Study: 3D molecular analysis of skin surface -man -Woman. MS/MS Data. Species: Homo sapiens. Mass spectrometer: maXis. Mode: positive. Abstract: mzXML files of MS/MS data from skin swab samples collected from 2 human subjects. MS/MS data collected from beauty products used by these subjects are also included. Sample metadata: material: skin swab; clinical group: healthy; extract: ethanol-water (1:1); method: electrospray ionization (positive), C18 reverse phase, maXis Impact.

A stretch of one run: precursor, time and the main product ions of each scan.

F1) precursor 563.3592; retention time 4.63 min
m/z=82.9379 I=55
m/z=208.0657 I=51
m/z=261.1289 I=49
m/z=265.1486 I=66
m/z=265.1745 I=49
m/z=325.1536 I=51
m/z=335.1175 I=57
m/z=347.1444 I=52
m/z=347.1778 I=49
m/z=349.2019 I=49
m/z=365.1525 I=58
m/z=365.2376 I=52
m/z=453.2404 I=60
m/z=454.1859 I=54
m/z=475.6858 I=61
m/z=517.1990 I=49
m/z=548.3625 I=60
m/z=561.3372 I=100

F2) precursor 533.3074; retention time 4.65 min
m/z=123.0750 I=72
m/z=131.0476 I=62
m/z=167.0870 I=95
m/z=261.0971 I=57
m/z=283.0194 I=61
m/z=285.1598 I=64
m/z=304.1153 I=76
m/z=328.2119 I=66
m/z=367.2990 I=59
m/z=372.1555 I=77
m/z=398.1393 I=81
m/z=411.1269 I=70
m/z=417.9593 I=80
m/z=444.1514 I=59
m/z=515.3080 I=100
m/z=516.2994 I=59
m/z=517.2994 I=68
m/z=531.2931 I=58

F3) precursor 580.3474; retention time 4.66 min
m/z=121.1045 I=53
m/z=135.0769 I=47
m/z=151.1181 I=52
m/z=159.1044 I=46
m/z=267.1589 I=55
m/z=359.8605 I=46
m/z=364.2271 I=54
m/z=365.1406 I=46
m/z=373.1084 I=59
m/z=396.8338 I=55
m/z=467.1903 I=48
m/z=467.2893 I=48
m/z=480.2293 I=53
m/z=536.1599 I=47
m/z=563.3570 I=54
m/z=563.7150 I=46
m/z=578.3385 I=55
m/z=580.3536 I=100

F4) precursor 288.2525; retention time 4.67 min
m/z=111.0767 I=39
m/z=118.0140 I=33
m/z=139.0520 I=35
m/z=154.8500 I=42
m/z=163.0703 I=41
m/z=171.8839 I=27
m/z=187.1149 I=32
m/z=187.1639 I=39
m/z=220.2071 I=43
m/z=234.2224 I=36
m/z=236.2066 I=29
m/z=241.0213 I=33
m/z=244.9429 I=38
m/z=249.1411 I=33
m/z=250.2261 I=34
m/z=252.2295 I=100
m/z=253.2325 I=32
m/z=273.0630 I=28

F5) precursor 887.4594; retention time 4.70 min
m/z=125.0943 I=17
m/z=245.1250 I=20
m/z=245.1602 I=20
m/z=255.0562 I=19
m/z=265.0961 I=18
m/z=267.1091 I=17
m/z=296.1079 I=16
m/z=310.2116 I=18
m/z=331.1053 I=18
m/z=333.1148 I=17
m/z=337.1519 I=18
m/z=384.1639 I=17
m/z=397.1534 I=17
m/z=419.2730 I=17
m/z=455.2193 I=100
m/z=456.2239 I=49
m/z=457.1872 I=18
m/z=468.1785 I=18

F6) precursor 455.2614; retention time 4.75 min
m/z=123.0501 I=8
m/z=147.1121 I=9
m/z=193.0717 I=8
m/z=223.0776 I=8
m/z=239.1230 I=100
m/z=240.1266 I=36
m/z=245.1133 I=8
m/z=257.1582 I=8
m/z=273.1344 I=8
m/z=274.1023 I=9
m/z=291.1453 I=10
m/z=349.1562 I=7
m/z=381.1928 I=9
m/z=417.1723 I=8
m/z=417.2618 I=8
m/z=439.2676 I=8
m/z=449.2646 I=8
m/z=453.1967 I=9

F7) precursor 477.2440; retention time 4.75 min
m/z=99.1358 I=22
m/z=189.0522 I=21
m/z=205.1298 I=21
m/z=207.1760 I=22
m/z=241.0234 I=28
m/z=261.1054 I=100
m/z=263.1711 I=36
m/z=283.1487 I=22
m/z=293.1710 I=21
m/z=349.0706 I=22
m/z=354.0901 I=30
m/z=386.0775 I=21
m/z=392.0882 I=21
m/z=398.2565 I=26
m/z=425.0100 I=24
m/z=458.1846 I=21
m/z=461.2915 I=22
m/z=477.2378 I=24

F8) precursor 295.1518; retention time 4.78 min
m/z=107.0896 I=21
m/z=123.1144 I=22
m/z=135.0442 I=28
m/z=191.1080 I=19
m/z=203.1766 I=20
m/z=213.0271 I=23
m/z=223.1257 I=19
m/z=229.1838 I=21
m/z=238.1128 I=25
m/z=243.1391 I=22
m/z=248.9931 I=20
m/z=254.2244 I=23
m/z=257.2386 I=17
m/z=278.1446 I=19
m/z=282.2023 I=25
m/z=293.1361 I=16
m/z=293.1941 I=21
m/z=295.1496 I=100

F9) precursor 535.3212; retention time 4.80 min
m/z=183.0721 I=30
m/z=261.1064 I=27
m/z=265.1453 I=28
m/z=289.1494 I=30
m/z=309.1861 I=25
m/z=336.3127 I=39
m/z=347.1333 I=25
m/z=365.1312 I=28
m/z=419.2374 I=25
m/z=440.1873 I=25
m/z=448.2162 I=25
m/z=456.2668 I=25
m/z=517.2308 I=29
m/z=524.5626 I=29
m/z=532.2627 I=25
m/z=533.2611 I=48
m/z=533.3038 I=61
m/z=535.3239 I=100

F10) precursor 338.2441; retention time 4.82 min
m/z=125.0610 I=71
m/z=136.0544 I=85
m/z=153.1257 I=87
m/z=160.9874 I=92
m/z=165.2094 I=81
m/z=207.0274 I=81
m/z=210.9983 I=56
m/z=233.0719 I=77
m/z=235.1214 I=65
m/z=246.1837 I=77
m/z=279.1544 I=69
m/z=291.1900 I=60
m/z=293.1700 I=85
m/z=310.1698 I=79
m/z=334.3659 I=100
m/z=336.1808 I=62
m/z=336.2064 I=60
m/z=338.2479 I=79

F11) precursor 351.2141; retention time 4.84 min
m/z=158.9182 I=7
m/z=171.1172 I=7
m/z=181.1226 I=7
m/z=183.0072 I=9
m/z=188.8748 I=9
m/z=203.0176 I=8
m/z=244.2389 I=9
m/z=250.1753 I=8
m/z=251.1315 I=8
m/z=254.1799 I=10
m/z=259.1703 I=9
m/z=265.1158 I=9
m/z=303.1641 I=8
m/z=317.6706 I=10
m/z=341.9532 I=8
m/z=343.1873 I=7
m/z=349.1957 I=27
m/z=351.2128 I=100

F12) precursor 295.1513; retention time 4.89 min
m/z=137.0969 I=94
m/z=151.0766 I=77
m/z=152.1132 I=74
m/z=181.0742 I=42
m/z=205.0881 I=72
m/z=221.0766 I=70
m/z=227.9446 I=75
m/z=229.1994 I=74
m/z=235.1292 I=89
m/z=235.1588 I=40
m/z=257.2457 I=70
m/z=266.2423 I=70
m/z=275.2615 I=91
m/z=293.1369 I=79
m/z=293.1992 I=100

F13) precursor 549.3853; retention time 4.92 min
m/z=123.0394 I=75
m/z=123.1189 I=80
m/z=195.0631 I=91
m/z=247.1375 I=72
m/z=265.1809 I=73
m/z=271.0602 I=69
m/z=294.1800 I=67
m/z=308.1579 I=81
m/z=337.1015 I=100
m/z=354.7732 I=70
m/z=377.2367 I=83
m/z=383.2797 I=67
m/z=391.2071 I=69
m/z=392.2155 I=67
m/z=418.1702 I=73
m/z=485.2313 I=72
m/z=534.3677 I=73
m/z=543.1686 I=72

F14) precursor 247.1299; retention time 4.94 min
m/z=117.0146 I=11
m/z=131.9258 I=26
m/z=135.0506 I=16
m/z=141.1530 I=17
m/z=161.1059 I=8
m/z=180.8271 I=18
m/z=187.1497 I=10
m/z=217.2011 I=20
m/z=223.0688 I=14
m/z=227.0565 I=18
m/z=245.1080 I=10
m/z=245.1290 I=32
m/z=245.1695 I=3
m/z=247.1297 I=100

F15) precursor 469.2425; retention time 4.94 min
m/z=91.0537 I=37
m/z=109.1008 I=39
m/z=116.0735 I=40
m/z=123.0479 I=41
m/z=186.0160 I=42
m/z=232.1124 I=46
m/z=247.1587 I=47
m/z=261.1420 I=46
m/z=357.2208 I=36
m/z=379.2059 I=43
m/z=399.1907 I=36
m/z=430.1383 I=50
m/z=451.3090 I=41
m/z=453.3027 I=37
m/z=462.1685 I=38
m/z=467.2255 I=39
m/z=467.2925 I=36
m/z=469.2371 I=100

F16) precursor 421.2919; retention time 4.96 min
m/z=135.1155 I=26
m/z=149.1250 I=40
m/z=173.8038 I=26
m/z=183.1091 I=39
m/z=216.1843 I=27
m/z=223.9315 I=38
m/z=265.1379 I=28
m/z=277.1621 I=31
m/z=295.1733 I=29
m/z=311.1444 I=35
m/z=313.2016 I=26
m/z=337.3599 I=38
m/z=365.0918 I=31
m/z=385.1081 I=27
m/z=392.0053 I=43
m/z=419.2345 I=60
m/z=419.2764 I=47
m/z=421.2963 I=100

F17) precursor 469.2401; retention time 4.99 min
m/z=150.8949 I=18
m/z=171.0995 I=28
m/z=179.0702 I=24
m/z=197.1334 I=21
m/z=227.0610 I=23
m/z=240.2054 I=18
m/z=263.0744 I=17
m/z=263.1648 I=25
m/z=340.1002 I=20
m/z=342.1220 I=20
m/z=345.1881 I=20
m/z=367.0876 I=18
m/z=381.1191 I=20
m/z=386.1050 I=20
m/z=451.3005 I=17
m/z=466.2423 I=20
m/z=467.2705 I=18
m/z=469.2373 I=100

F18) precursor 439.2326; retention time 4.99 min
m/z=133.0621 I=30
m/z=191.1407 I=24
m/z=193.0856 I=30
m/z=209.0856 I=26
m/z=233.1081 I=24
m/z=242.1155 I=27
m/z=255.1101 I=26
m/z=317.1594 I=25
m/z=320.1190 I=24
m/z=325.1778 I=28
m/z=326.1440 I=29
m/z=341.1545 I=25
m/z=391.7022 I=27
m/z=405.2221 I=27
m/z=419.2158 I=26
m/z=436.2902 I=36
m/z=437.2645 I=25
m/z=439.2289 I=100

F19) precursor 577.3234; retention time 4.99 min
m/z=229.1442 I=55
m/z=261.1039 I=52
m/z=275.1249 I=60
m/z=275.1480 I=59
m/z=278.2270 I=60
m/z=281.1796 I=64
m/z=319.1227 I=62
m/z=321.2203 I=56
m/z=324.2560 I=54
m/z=335.1893 I=54
m/z=347.2048 I=61
m/z=350.2059 I=88
m/z=428.7030 I=53
m/z=453.2391 I=59
m/z=535.2316 I=55
m/z=539.2808 I=60
m/z=561.5455 I=58
m/z=575.3172 I=100

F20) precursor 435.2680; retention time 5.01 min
m/z=154.8200 I=16
m/z=176.0840 I=18
m/z=189.0499 I=13
m/z=219.0151 I=19
m/z=249.0369 I=16
m/z=251.1647 I=15
m/z=253.1908 I=11
m/z=297.1400 I=16
m/z=337.1961 I=13
m/z=355.1365 I=11
m/z=399.2310 I=28
m/z=415.2484 I=11
m/z=417.2522 I=12
m/z=419.2856 I=14
m/z=433.1783 I=14
m/z=433.2334 I=13
m/z=433.2878 I=14
m/z=435.2689 I=100

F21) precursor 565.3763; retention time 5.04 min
m/z=120.0788 I=63
m/z=121.0644 I=51
m/z=123.0457 I=54
m/z=124.0434 I=48
m/z=189.0796 I=46
m/z=199.0298 I=54
m/z=277.0793 I=55
m/z=298.2968 I=57
m/z=326.9243 I=52
m/z=336.1838 I=43
m/z=347.1915 I=48
m/z=364.3506 I=49
m/z=396.2215 I=48
m/z=464.2200 I=49
m/z=473.2000 I=43
m/z=510.6862 I=48
m/z=563.3359 I=86
m/z=565.3694 I=100

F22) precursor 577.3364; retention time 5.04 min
m/z=138.0604 I=30
m/z=184.0638 I=26
m/z=276.1326 I=29
m/z=298.1833 I=26
m/z=305.1386 I=27
m/z=337.0981 I=50
m/z=354.1987 I=26
m/z=363.2042 I=31
m/z=365.1302 I=28
m/z=407.2437 I=34
m/z=535.1715 I=27
m/z=558.3332 I=33
m/z=559.3260 I=31
m/z=561.3519 I=28
m/z=569.3307 I=31
m/z=575.2340 I=32
m/z=575.3018 I=30
m/z=577.3333 I=100

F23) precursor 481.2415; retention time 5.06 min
m/z=112.0391 I=27
m/z=133.0620 I=28
m/z=155.1021 I=28
m/z=166.1031 I=36
m/z=205.0984 I=28
m/z=313.1348 I=26
m/z=353.1768 I=32
m/z=371.7276 I=35
m/z=383.0291 I=36
m/z=389.1771 I=28
m/z=399.1547 I=27
m/z=407.3120 I=25
m/z=432.1342 I=30
m/z=445.2321 I=26
m/z=479.2112 I=27
m/z=479.2517 I=40
m/z=479.3164 I=30
m/z=481.2396 I=100

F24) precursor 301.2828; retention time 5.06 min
m/z=132.8738 I=12
m/z=137.0589 I=13
m/z=153.1944 I=13
m/z=190.0908 I=9
m/z=191.1004 I=18
m/z=191.9339 I=12
m/z=221.1495 I=13
m/z=223.0122 I=11
m/z=223.1370 I=13
m/z=237.9893 I=12
m/z=240.0911 I=12
m/z=240.2299 I=29
m/z=268.0432 I=12
m/z=278.1505 I=12
m/z=283.0817 I=12
m/z=289.1179 I=17
m/z=299.1815 I=100
m/z=301.2866 I=10

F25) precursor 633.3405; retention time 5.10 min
m/z=189.1317 I=76
m/z=211.1050 I=74
m/z=248.1516 I=68
m/z=269.1361 I=64
m/z=324.7939 I=100
m/z=342.2730 I=62
m/z=365.1360 I=83
m/z=391.2100 I=61
m/z=395.1883 I=65
m/z=397.2207 I=64
m/z=416.2340 I=67
m/z=423.0471 I=64
m/z=470.1183 I=68
m/z=495.0874 I=61
m/z=519.2637 I=68
m/z=567.6654 I=88
m/z=599.3460 I=62
m/z=606.5994 I=64

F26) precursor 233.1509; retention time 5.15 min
m/z=90.8983 I=67
m/z=93.0706 I=50
m/z=135.0536 I=72
m/z=136.0918 I=55
m/z=149.9311 I=30
m/z=150.1335 I=57
m/z=186.1143 I=55
m/z=195.0798 I=50
m/z=203.1172 I=75
m/z=205.1191 I=72
m/z=213.1435 I=65
m/z=215.1095 I=10
m/z=229.1057 I=100
m/z=230.0074 I=58
m/z=231.1437 I=85

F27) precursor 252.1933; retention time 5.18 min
m/z=101.9479 I=20
m/z=134.1436 I=14
m/z=136.9917 I=19
m/z=146.0761 I=16
m/z=187.1500 I=19
m/z=197.0807 I=17
m/z=210.0858 I=19
m/z=210.8885 I=16
m/z=211.9825 I=26
m/z=218.1470 I=11
m/z=250.2551 I=27
m/z=250.2792 I=25
m/z=252.1915 I=100

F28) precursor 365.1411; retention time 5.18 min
m/z=90.9931 I=40
m/z=123.0415 I=65
m/z=153.0027 I=54
m/z=154.0631 I=100
m/z=163.0776 I=46
m/z=169.0225 I=50
m/z=172.8321 I=50
m/z=202.2243 I=85
m/z=206.1092 I=66
m/z=247.1622 I=57
m/z=248.0141 I=37
m/z=252.1943 I=56
m/z=283.1660 I=71
m/z=297.6824 I=74
m/z=335.1817 I=56
m/z=336.1043 I=81
m/z=363.1795 I=54
m/z=363.2123 I=91

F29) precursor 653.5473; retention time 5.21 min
m/z=151.0391 I=14
m/z=171.1429 I=23
m/z=187.0651 I=19
m/z=209.0451 I=17
m/z=253.0762 I=14
m/z=283.0883 I=17
m/z=288.2927 I=15
m/z=316.2737 I=14
m/z=337.1013 I=17
m/z=338.2629 I=100
m/z=339.2728 I=15
m/z=369.1877 I=14
m/z=451.3002 I=15
m/z=590.2638 I=14
m/z=591.2458 I=14
m/z=649.8090 I=17
m/z=651.3259 I=40
m/z=651.4464 I=19

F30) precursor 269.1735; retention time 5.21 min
m/z=100.0097 I=36
m/z=127.0698 I=26
m/z=135.1132 I=34
m/z=139.1101 I=24
m/z=140.9094 I=31
m/z=164.0776 I=26
m/z=200.9861 I=40
m/z=212.9539 I=9
m/z=215.0883 I=34
m/z=215.9415 I=39
m/z=223.1251 I=27
m/z=225.2201 I=24
m/z=234.1149 I=47
m/z=235.1942 I=27
m/z=266.2864 I=38
m/z=267.1611 I=100

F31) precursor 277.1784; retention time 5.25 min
m/z=135.0743 I=49
m/z=173.0547 I=74
m/z=187.7742 I=26
m/z=193.0528 I=91
m/z=199.0388 I=98
m/z=217.1752 I=100
m/z=233.1907 I=81
m/z=238.0729 I=72
m/z=270.0518 I=89
m/z=275.2477 I=51

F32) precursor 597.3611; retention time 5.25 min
m/z=107.0835 I=64
m/z=109.0574 I=56
m/z=149.0622 I=60
m/z=171.1356 I=62
m/z=272.2641 I=74
m/z=281.1335 I=56
m/z=289.2338 I=81
m/z=325.1965 I=58
m/z=343.1617 I=70
m/z=347.1479 I=59
m/z=354.2072 I=70
m/z=413.2192 I=63
m/z=413.2718 I=67
m/z=449.1561 I=66
m/z=463.2612 I=84
m/z=487.7246 I=66
m/z=527.4929 I=62
m/z=595.3463 I=100

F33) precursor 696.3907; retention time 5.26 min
m/z=316.2675 I=76
m/z=337.1087 I=79
m/z=351.2069 I=100
m/z=361.2051 I=71
m/z=368.8600 I=62
m/z=375.2097 I=78
m/z=518.6573 I=81
m/z=527.1501 I=71
m/z=527.3283 I=86
m/z=530.2530 I=64
m/z=588.7143 I=93
m/z=599.4208 I=78
m/z=617.3838 I=62
m/z=682.4127 I=71
m/z=684.2181 I=66
m/z=693.3718 I=91
m/z=693.4312 I=74
m/z=693.6268 I=79

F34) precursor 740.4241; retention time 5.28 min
m/z=97.0584 I=45
m/z=333.2138 I=39
m/z=363.2511 I=36
m/z=373.1311 I=36
m/z=444.1467 I=35
m/z=445.2590 I=39
m/z=511.2956 I=33
m/z=631.3046 I=37
m/z=649.2740 I=45
m/z=686.0632 I=40
m/z=696.9445 I=43
m/z=707.3184 I=45
m/z=725.4199 I=38
m/z=735.3928 I=39
m/z=736.4457 I=40
m/z=737.9481 I=39
m/z=738.4218 I=46
m/z=740.4267 I=100

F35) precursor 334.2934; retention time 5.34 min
m/z=178.0996 I=45
m/z=191.0474 I=32
m/z=208.0281 I=32
m/z=208.1142 I=33
m/z=221.1143 I=27
m/z=221.1499 I=35
m/z=249.1626 I=26
m/z=256.0523 I=28
m/z=270.2674 I=39
m/z=274.8579 I=30
m/z=276.1331 I=33
m/z=298.1633 I=37
m/z=305.1635 I=40
m/z=316.2823 I=46
m/z=317.2900 I=37
m/z=332.2619 I=31
m/z=332.3164 I=100
m/z=334.2957 I=80

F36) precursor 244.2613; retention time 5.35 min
m/z=90.9911 I=24
m/z=101.9479 I=29
m/z=107.0875 I=26
m/z=130.9242 I=14
m/z=135.0476 I=23
m/z=137.0639 I=14
m/z=163.1080 I=10
m/z=179.1145 I=22
m/z=186.7825 I=19
m/z=189.2360 I=3
m/z=197.1589 I=32
m/z=204.0114 I=15
m/z=211.0619 I=22
m/z=242.2800 I=18
m/z=244.2629 I=100

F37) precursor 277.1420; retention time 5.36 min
m/z=112.9451 I=6
m/z=118.8804 I=6
m/z=121.0605 I=6
m/z=149.0599 I=4
m/z=181.1167 I=5
m/z=182.7894 I=5
m/z=204.1624 I=9
m/z=213.0825 I=6
m/z=224.1677 I=5
m/z=234.9570 I=6
m/z=250.1586 I=7
m/z=256.9803 I=4
m/z=259.9466 I=4
m/z=268.1093 I=7
m/z=274.1592 I=4
m/z=275.2115 I=5
m/z=275.2545 I=7
m/z=277.1408 I=100

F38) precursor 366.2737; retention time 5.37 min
m/z=97.0682 I=33
m/z=110.0679 I=46
m/z=133.1038 I=34
m/z=155.1045 I=35
m/z=156.0774 I=75
m/z=177.2165 I=33
m/z=182.9185 I=33
m/z=200.9501 I=39
m/z=227.1396 I=51
m/z=232.1373 I=39
m/z=244.1086 I=44
m/z=249.1409 I=39
m/z=251.9638 I=36
m/z=261.2189 I=31
m/z=290.1758 I=37
m/z=325.1177 I=40
m/z=349.2577 I=40
m/z=366.2702 I=100

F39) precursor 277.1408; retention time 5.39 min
m/z=130.0603 I=19
m/z=135.0788 I=16
m/z=145.0603 I=16
m/z=157.1043 I=14
m/z=191.1080 I=17
m/z=192.1357 I=13
m/z=206.9215 I=19
m/z=209.0542 I=18
m/z=212.8702 I=13
m/z=219.1300 I=17
m/z=221.2032 I=13
m/z=222.1841 I=14
m/z=257.2636 I=20
m/z=259.9174 I=17
m/z=261.1736 I=14
m/z=266.8459 I=20
m/z=275.1683 I=14
m/z=277.1385 I=100

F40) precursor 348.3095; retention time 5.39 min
m/z=99.0607 I=74
m/z=109.0968 I=76
m/z=112.9915 I=85
m/z=120.0485 I=100
m/z=156.0881 I=89
m/z=181.1246 I=57
m/z=208.1028 I=70
m/z=213.0416 I=57
m/z=216.0590 I=93
m/z=253.2605 I=67
m/z=260.9613 I=69
m/z=275.1782 I=91
m/z=308.1925 I=59
m/z=308.2624 I=70
m/z=325.1245 I=85
m/z=325.8965 I=70
m/z=330.2962 I=96
m/z=346.2582 I=69

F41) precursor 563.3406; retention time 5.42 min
m/z=95.0608 I=49
m/z=209.1263 I=60
m/z=217.1576 I=69
m/z=232.2069 I=51
m/z=233.1116 I=48
m/z=280.1099 I=59
m/z=337.1891 I=51
m/z=351.1981 I=50
m/z=365.1195 I=65
m/z=404.1179 I=57
m/z=447.1883 I=56
m/z=494.1898 I=54
m/z=527.5614 I=67
m/z=546.3133 I=52
m/z=548.3715 I=76
m/z=553.7118 I=49
m/z=557.3334 I=66
m/z=561.3381 I=100

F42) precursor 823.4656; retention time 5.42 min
m/z=112.1300 I=41
m/z=117.0687 I=42
m/z=136.1196 I=42
m/z=211.0997 I=41
m/z=225.1371 I=36
m/z=412.2447 I=45
m/z=413.4701 I=54
m/z=485.2837 I=39
m/z=540.7357 I=43
m/z=548.2316 I=35
m/z=556.2908 I=43
m/z=621.7484 I=38
m/z=677.0264 I=43
m/z=689.3036 I=38
m/z=710.3964 I=49
m/z=720.8962 I=41
m/z=785.4854 I=50
m/z=823.4750 I=100

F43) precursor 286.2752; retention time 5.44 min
m/z=100.0796 I=29
m/z=101.0617 I=20
m/z=111.0808 I=23
m/z=115.0553 I=18
m/z=183.1123 I=32
m/z=205.1931 I=28
m/z=228.8435 I=27
m/z=235.9525 I=21
m/z=236.2032 I=22
m/z=238.2173 I=20
m/z=242.1656 I=23
m/z=261.8464 I=18
m/z=268.2618 I=100
m/z=269.2719 I=44
m/z=270.8963 I=10
m/z=284.2980 I=17
m/z=286.2779 I=87

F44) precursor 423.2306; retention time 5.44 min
m/z=177.1289 I=24
m/z=211.1026 I=20
m/z=223.1257 I=21
m/z=295.1946 I=19
m/z=305.3515 I=29
m/z=315.2312 I=18
m/z=322.2099 I=21
m/z=331.1747 I=22
m/z=337.1050 I=22
m/z=341.2508 I=19
m/z=354.1323 I=25
m/z=367.2485 I=17
m/z=380.3044 I=23
m/z=409.2516 I=19
m/z=412.0871 I=18
m/z=420.8524 I=20
m/z=421.2509 I=39
m/z=423.2323 I=100

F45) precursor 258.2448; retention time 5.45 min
m/z=101.0357 I=58
m/z=116.0094 I=40
m/z=131.1658 I=62
m/z=145.0484 I=65
m/z=190.0502 I=100
m/z=195.1075 I=91
m/z=233.0812 I=95
m/z=239.2013 I=60

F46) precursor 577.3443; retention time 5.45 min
m/z=91.0615 I=38
m/z=140.8200 I=47
m/z=173.1358 I=42
m/z=180.1990 I=38
m/z=239.2382 I=31
m/z=252.9598 I=31
m/z=268.2493 I=36
m/z=289.1931 I=31
m/z=320.1945 I=35
m/z=339.2389 I=40
m/z=373.1691 I=54
m/z=376.2127 I=35
m/z=377.2288 I=31
m/z=393.2685 I=38
m/z=407.1002 I=44
m/z=562.7171 I=48
m/z=575.3606 I=40
m/z=577.3359 I=100

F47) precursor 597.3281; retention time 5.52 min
m/z=153.0223 I=12
m/z=210.0569 I=12
m/z=226.0966 I=12
m/z=243.0955 I=11
m/z=277.2191 I=12
m/z=298.2802 I=12
m/z=317.2131 I=12
m/z=371.2182 I=13
m/z=405.2507 I=11
m/z=425.2571 I=14
m/z=465.3152 I=14
m/z=471.1812 I=11
m/z=475.3553 I=16
m/z=495.2785 I=15
m/z=533.2818 I=14
m/z=565.7141 I=11
m/z=595.3410 I=41
m/z=597.3207 I=100

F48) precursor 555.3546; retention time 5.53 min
m/z=105.0683 I=73
m/z=107.0813 I=69
m/z=123.0790 I=66
m/z=137.0616 I=59
m/z=151.0663 I=66
m/z=171.1276 I=100
m/z=181.0442 I=66
m/z=183.0960 I=64
m/z=220.0886 I=88
m/z=337.1084 I=59
m/z=363.2656 I=67
m/z=397.2371 I=80
m/z=399.2350 I=59
m/z=449.3076 I=70
m/z=505.3890 I=72
m/z=523.2861 I=61
m/z=537.3487 I=59
m/z=546.3036 I=80

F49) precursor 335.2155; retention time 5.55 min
m/z=147.1123 I=27
m/z=149.0937 I=41
m/z=185.0754 I=18
m/z=191.0226 I=32
m/z=209.8723 I=30
m/z=213.0763 I=36
m/z=237.1492 I=31
m/z=269.0907 I=30
m/z=292.1757 I=30
m/z=301.0986 I=30
m/z=303.6806 I=17
m/z=305.1287 I=39
m/z=315.6587 I=37
m/z=333.1635 I=66
m/z=333.2048 I=91
m/z=333.3185 I=22
m/z=335.2168 I=100

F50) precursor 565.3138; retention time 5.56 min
m/z=169.0923 I=32
m/z=218.1323 I=39
m/z=227.0613 I=29
m/z=251.0102 I=32
m/z=251.1237 I=31
m/z=256.1192 I=36
m/z=277.1792 I=33
m/z=289.1759 I=36
m/z=314.6799 I=36
m/z=350.2063 I=29
m/z=407.1922 I=31
m/z=431.2582 I=34
m/z=445.2538 I=35
m/z=497.1228 I=32
m/z=508.3240 I=33
m/z=562.3517 I=29
m/z=562.9763 I=40
m/z=563.3547 I=100

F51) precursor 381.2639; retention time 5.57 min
m/z=86.0515 I=24
m/z=129.9716 I=26
m/z=200.0393 I=23
m/z=233.0930 I=29
m/z=239.2255 I=26
m/z=277.1823 I=19
m/z=311.1764 I=14
m/z=317.2128 I=25
m/z=338.3023 I=23
m/z=339.3080 I=18
m/z=349.1974 I=19
m/z=356.1872 I=18
m/z=363.2425 I=31
m/z=365.2520 I=23
m/z=366.2303 I=29
m/z=376.0693 I=29
m/z=379.2202 I=18
m/z=379.2467 I=100

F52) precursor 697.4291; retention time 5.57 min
m/z=127.0699 I=43
m/z=141.0868 I=51
m/z=163.0673 I=52
m/z=197.1280 I=46
m/z=215.0097 I=48
m/z=243.0395 I=42
m/z=353.1361 I=42
m/z=362.2986 I=41
m/z=374.0264 I=39
m/z=383.2338 I=50
m/z=421.6852 I=37
m/z=438.7592 I=44
m/z=479.2946 I=40
m/z=492.3059 I=54
m/z=495.2897 I=41
m/z=695.2936 I=45
m/z=695.3911 I=39
m/z=697.4219 I=100

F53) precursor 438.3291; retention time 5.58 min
m/z=123.1142 I=43
m/z=147.0808 I=50
m/z=195.0960 I=45
m/z=195.1183 I=39
m/z=201.0343 I=48
m/z=204.9191 I=45
m/z=207.1389 I=60
m/z=209.9730 I=40
m/z=256.7118 I=42
m/z=305.1007 I=58
m/z=323.1819 I=57
m/z=358.7009 I=37
m/z=390.4429 I=37
m/z=411.4523 I=42
m/z=416.9614 I=40
m/z=418.2589 I=56
m/z=436.2303 I=44
m/z=438.3252 I=100

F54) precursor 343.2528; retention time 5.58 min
m/z=105.0315 I=24
m/z=121.0996 I=24
m/z=163.0734 I=100
m/z=201.1500 I=27
m/z=209.1145 I=21
m/z=228.1301 I=28
m/z=230.1336 I=23
m/z=249.2472 I=22
m/z=279.1675 I=31
m/z=286.7136 I=32
m/z=292.9960 I=22
m/z=297.1123 I=31
m/z=301.1295 I=20
m/z=313.0788 I=27
m/z=322.1594 I=26
m/z=340.2839 I=22
m/z=341.1657 I=29
m/z=341.2600 I=25

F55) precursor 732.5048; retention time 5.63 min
m/z=177.0537 I=5
m/z=219.0589 I=5
m/z=249.3067 I=6
m/z=270.2770 I=6
m/z=282.2791 I=10
m/z=289.1112 I=5
m/z=292.1719 I=6
m/z=298.7990 I=6
m/z=300.2893 I=7
m/z=303.2294 I=5
m/z=316.3197 I=6
m/z=318.3000 I=100
m/z=319.3001 I=23
m/z=320.3070 I=13
m/z=350.0196 I=5
m/z=437.1866 I=16
m/z=438.2015 I=7
m/z=439.2092 I=6

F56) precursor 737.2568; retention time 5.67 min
m/z=126.1385 I=32
m/z=199.0949 I=31
m/z=209.0399 I=31
m/z=226.0938 I=30
m/z=317.1814 I=31
m/z=321.2174 I=34
m/z=433.1330 I=32
m/z=479.2648 I=31
m/z=545.1973 I=36
m/z=567.2967 I=40
m/z=635.3359 I=39
m/z=673.1942 I=31
m/z=675.8201 I=30
m/z=691.4215 I=31
m/z=729.3698 I=33
m/z=734.4336 I=49
m/z=735.3813 I=31
m/z=737.2582 I=100

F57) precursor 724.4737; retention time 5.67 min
m/z=151.1104 I=20
m/z=159.0839 I=22
m/z=161.1315 I=31
m/z=169.0899 I=21
m/z=191.1411 I=23
m/z=191.9427 I=22
m/z=197.1590 I=25
m/z=295.0202 I=23
m/z=297.2225 I=23
m/z=310.1595 I=29
m/z=316.2462 I=20
m/z=353.2413 I=23
m/z=437.1918 I=100
m/z=439.1848 I=22
m/z=463.3383 I=22
m/z=489.2422 I=21
m/z=519.1877 I=27
m/z=709.3940 I=23

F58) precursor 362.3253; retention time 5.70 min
m/z=96.1096 I=13
m/z=163.0727 I=14
m/z=164.0807 I=13
m/z=179.1080 I=14
m/z=208.9767 I=14
m/z=235.7875 I=14
m/z=247.2469 I=12
m/z=273.1977 I=12
m/z=282.1256 I=12
m/z=298.2014 I=12
m/z=307.1490 I=14
m/z=312.9526 I=12
m/z=320.1875 I=17
m/z=326.3076 I=16
m/z=344.3140 I=24
m/z=345.3213 I=23
m/z=355.9438 I=14
m/z=362.3239 I=100

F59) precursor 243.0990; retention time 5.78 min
m/z=107.0853 I=33
m/z=108.8702 I=17
m/z=127.1125 I=35
m/z=209.1921 I=19
m/z=214.0418 I=34
m/z=225.1845 I=45
m/z=230.1638 I=42
m/z=239.9310 I=8
m/z=243.0961 I=100

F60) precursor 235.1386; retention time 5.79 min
m/z=120.1400 I=82
m/z=123.0391 I=55
m/z=148.0576 I=100
m/z=163.2096 I=10
m/z=201.0992 I=55
m/z=233.0656 I=73
